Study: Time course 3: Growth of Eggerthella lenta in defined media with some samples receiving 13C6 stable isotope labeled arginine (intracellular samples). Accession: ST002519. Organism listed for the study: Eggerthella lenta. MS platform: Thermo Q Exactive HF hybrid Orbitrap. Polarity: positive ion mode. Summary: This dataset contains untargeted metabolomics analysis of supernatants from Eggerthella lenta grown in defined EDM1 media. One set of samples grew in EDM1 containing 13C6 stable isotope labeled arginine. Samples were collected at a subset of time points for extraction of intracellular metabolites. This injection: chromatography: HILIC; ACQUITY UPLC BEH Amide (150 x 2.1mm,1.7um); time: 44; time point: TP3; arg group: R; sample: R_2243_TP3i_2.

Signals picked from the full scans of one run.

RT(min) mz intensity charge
10.87 84.0445 1.1e5 -
10.87 119.0856 9.3e4 -
10.87 159.0267 7.6e4 -
10.88 95.0492 6.3e5 -
10.88 196.1656 4.0e5 -
10.88 86.0601 3.3e5 -
10.88 214.0295 2.9e5 -
10.88 196.1600 2.8e5 -
10.88 74.0601 2.6e5 -
10.88 70.0653 2.5e5 -
10.88 150.0584 2.0e5 -
10.88 231.1108 1.7e5 -
10.88 139.9634 1.3e5 -
10.88 195.1229 4.4e4 -
10.88 155.1180 4.3e4 -
10.88 287.8889 4.2e4 -
10.89 215.1045 1.6e5 -
10.89 239.1495 3.8e4 -
10.90 216.0808 1.2e5 -
10.91 196.1842 6.3e4 -
10.92 140.9966 7.9e4 -
10.92 232.1145 5.2e4 -
10.93 70.0653 2.1e5 -
10.93 214.0601 1.7e5 -
10.93 213.2139 1.2e5 -
10.93 197.1680 1.0e5 -
10.93 215.1508 4.9e4 -
10.93 128.9509 4.3e4 -
10.94 60.0446 3.9e5 -
10.94 86.0601 3.0e5 -
10.94 74.0601 2.4e5 -
10.94 88.0758 2.2e5 -
10.94 198.1813 1.5e5 -
10.94 214.1393 8.7e4 -
10.94 196.1492 4.0e4 -
10.96 214.0534 1.0e5 -
10.96 298.8779 5.4e4 -
10.96 213.9688 4.8e4 -
10.96 106.0498 4.2e4 -
10.97 214.0463 5.3e4 -
